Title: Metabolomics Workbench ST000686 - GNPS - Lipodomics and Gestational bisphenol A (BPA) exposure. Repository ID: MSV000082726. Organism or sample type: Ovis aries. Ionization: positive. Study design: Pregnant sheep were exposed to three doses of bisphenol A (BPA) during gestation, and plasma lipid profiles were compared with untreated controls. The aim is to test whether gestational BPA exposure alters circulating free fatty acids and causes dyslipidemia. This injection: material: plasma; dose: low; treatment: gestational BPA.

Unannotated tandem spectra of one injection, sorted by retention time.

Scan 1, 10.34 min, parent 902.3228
{573.486; 21 / 579.517; 21 / 596.855; 52 / 597.863; 604 / 598.869; 53 / 602.518; 20 / 603.526; 28 / 612.885; 36 / 613.891; 281 / 614.896; 21 / 881.747; 73 / 885.779; 28 / 902.323; 999}

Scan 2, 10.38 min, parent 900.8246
{577.516; 99 / 578.522; 148 / 579.524; 159 / 599.501; 43 / 600.505; 33 / 601.518; 999 / 603.533; 471 / 626.520; 41 / 627.525; 71 / 883.769; 207}

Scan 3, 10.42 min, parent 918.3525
{611.899; 38 / 612.885; 279 / 613.891; 999 / 614.897; 315 / 918.349; 768}

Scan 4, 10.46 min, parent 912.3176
{287.237; 11 / 565.519; 19 / 589.519; 12 / 591.533; 111 / 603.532; 17 / 606.845; 17 / 607.853; 176 / 608.859; 291 / 609.865; 254 / 610.871; 192 / 611.878; 131 / 612.883; 77 / 613.519; 32 / 613.889; 28 / 625.519; 43 / 639.532; 17 / 894.861; 13 / 895.770; 49 / 912.315; 999}

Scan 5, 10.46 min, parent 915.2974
{609.866; 105 / 610.873; 930 / 611.879; 999 / 612.885; 629 / 613.891; 254}

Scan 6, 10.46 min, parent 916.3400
{610.872; 100 / 611.878; 753 / 612.884; 701 / 613.890; 340 / 614.893; 38 / 916.337; 999}

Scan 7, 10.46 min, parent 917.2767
{611.879; 165 / 612.884; 999 / 613.891; 755 / 614.894; 94}

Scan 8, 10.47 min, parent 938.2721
{313.250; 7 / 589.516; 6 / 591.534; 40 / 593.546; 10 / 611.882; 9 / 612.876; 6 / 613.885; 8 / 614.881; 6 / 615.894; 7 / 616.902; 7 / 617.546; 16 / 623.509; 7 / 633.857; 8 / 639.536; 38 / 651.533; 42 / 653.546; 8 / 665.547; 6 / 880.746; 16 / 921.291; 198 / 921.791; 36 / 921.823; 7 / 938.274; 999}

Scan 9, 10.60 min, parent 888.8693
{264.269; 48 / 565.518; 131 / 575.503; 72 / 577.518; 141 / 579.533; 41 / 587.504; 120 / 589.516; 644 / 591.532; 584 / 593.549; 75 / 601.518; 363 / 603.533; 665 / 604.604; 45 / 605.548; 40 / 606.618; 71 / 614.618; 43 / 615.534; 84 / 624.625; 38 / 632.635; 35 / 855.739; 144 / 870.863; 335 / 871.776; 108 / 888.870; 999}

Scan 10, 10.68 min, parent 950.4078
{612.884; 25 / 613.889; 264 / 614.890; 28 / 644.938; 57 / 645.945; 534 / 646.948; 49 / 950.407; 999}

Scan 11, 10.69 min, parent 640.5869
{367.338; 34 / 369.352; 999}

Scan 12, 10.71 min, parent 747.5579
{135.116; 9 / 147.117; 21 / 149.131; 12 / 161.133; 14 / 175.147; 11 / 184.073; 15 / 233.225; 12 / 243.210; 12 / 257.225; 13 / 259.241; 10 / 273.259; 9 / 319.194; 232 / 337.204; 49 / 369.351; 283 / 379.214; 125 / 687.533; 11 / 747.558; 999}
